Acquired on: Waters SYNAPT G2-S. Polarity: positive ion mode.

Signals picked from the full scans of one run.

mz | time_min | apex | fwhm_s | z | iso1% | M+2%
318.9065 | 1.50 | 2.0e3 | 16 | - | - | -
371.2914 | 1.50 | 1.7e3 | 20 | - | - | -
149.0602 | 1.50 | 1.4e3 | 15 | - | - | -
432.8126 | 1.50 | 1.4e3 | 19 | - | - | -
247.9304 | 1.50 | 1.2e3 | 11 | - | - | -
302.9355 | 1.52 | 1.7e3 | 15 | - | - | -
453.3694 | 1.52 | 1.6e3 | 56 | - | - | -
339.0503 | 1.52 | 1.3e3 | 12 | - | - | -
150.9472 | 1.52 | 1.2e3 | 23 | - | - | -
264.9292 | 1.52 | 1.1e3 | 10 | - | - | -
175.1316 | 1.53 | 1.4e3 | 32 | - | - | -
311.1875 | 1.53 | 1.4e3 | 32 | - | - | -
274.8966 | 1.53 | 1.2e3 | 6 | - | - | -
251.1631 | 1.55 | 1.5e3 | 20 | - | - | -
694.6319 | 1.55 | 1.2e3 | 16 | - | - | -
240.2326 | 1.57 | 1.4e3 | 9 | - | - | -
416.3730 | 1.57 | 1.3e3 | 15 | - | - | -
490.3168 | 1.57 | 1.2e3 | 11 | - | - | -
604.7912 | 1.60 | 2.1e3 | 17 | - | - | -
302.8546 | 1.60 | 1.3e3 | 7 | - | - | -
282.2044 | 1.62 | 1.6e3 | 7 | - | - | -
348.8545 | 1.64 | 2.2e3 | 33 | - | - | -
555.3692 | 1.64 | 1.7e3 | 32 | - | - | -
332.8528 | 1.64 | 1.5e3 | 12 | - | - | -
380.8740 | 1.64 | 1.5e3 | 9 | - | - | -
265.2525 | 1.64 | 1.4e3 | 24 | - | - | -
402.9017 | 1.64 | 1.3e3 | 12 | - | - | -
261.0211 | 1.64 | 1.1e3 | 12 | - | - | -
237.1468 | 1.65 | 1.4e3 | 10 | - | - | -
419.1765 | 1.65 | 1.3e3 | 12 | - | - | -
658.8113 | 1.67 | 1.9e3 | 31 | - | - | -
238.8851 | 1.67 | 1.3e3 | 18 | - | - | -
245.0497 | 1.67 | 1.2e3 | 8 | - | - | -
553.3922 | 1.69 | 2.1e3 | 45 | - | - | -
258.8967 | 1.69 | 1.6e3 | 18 | - | - | -
299.2734 | 1.69 | 1.4e3 | 39 | - | - | -
292.9128 | 1.69 | 1.3e3 | 9 | - | - | -
240.8825 | 1.71 | 2.3e3 | 7 | - | - | -
252.9515 | 1.71 | 1.5e3 | 11 | - | - | -
436.8733 | 1.71 | 1.4e3 | 9 | - | - | -
368.8855 | 1.72 | 1.5e3 | 14 | - | - | -
514.8119 | 1.72 | 1.5e3 | 26 | - | - | -
411.3983 | 1.72 | 1.4e3 | 13 | - | - | -
364.8246 | 1.72 | 1.4e3 | 19 | - | - | -
233.9314 | 1.72 | 1.3e3 | 50 | - | - | -
118.9464 | 1.76 | 1.8e3 | 21 | - | - | -
358.8547 | 1.76 | 1.6e3 | 11 | - | - | -
206.9292 | 1.76 | 1.3e3 | 21 | - | - | -
213.1470 | 1.76 | 1.0e3 | 13 | - | - | -
328.8918 | 1.78 | 3.1e3 | 21 | - | - | -
178.1307 | 1.78 | 1.5e3 | 11 | - | - | -
374.3266 | 1.78 | 1.4e3 | 12 | - | - | -
274.8966 | 1.78 | 1.2e3 | 15 | - | - | -
239.0904 | 1.78 | 1.2e3 | 5 | - | - | -
448.8259 | 1.79 | 2.2e3 | 14 | - | - | -
298.9099 | 1.79 | 1.5e3 | 12 | - | - | -
210.9365 | 1.79 | 1.3e3 | 12 | - | - | -
250.9657 | 1.79 | 1.3e3 | 12 | - | - | -
525.2881 | 1.79 | 1.2e3 | 12 | - | - | -
352.8738 | 1.81 | 2.2e3 | 40 | - | - | -
173.0071 | 1.81 | 1.5e3 | 5 | - | - | -
430.8557 | 1.81 | 1.4e3 | 9 | - | - | -
311.1259 | 1.83 | 1.2e3 | 14 | - | - | -
348.8604 | 1.84 | 1.9e3 | 6 | - | - | -
196.9210 | 1.84 | 1.3e3 | 12 | - | - | -
280.9258 | 1.84 | 1.2e3 | 13 | - | - | -
152.9802 | 1.84 | 1.2e3 | 9 | - | - | -
459.2735 | 1.86 | 1.5e3 | 9 | - | - | -
173.0290 | 1.88 | 1.6e3 | 47 | - | - | -
116.9653 | 1.88 | 1.2e3 | 8 | - | - | -
205.0684 | 1.91 | 1.4e3 | 35 | - | - | -
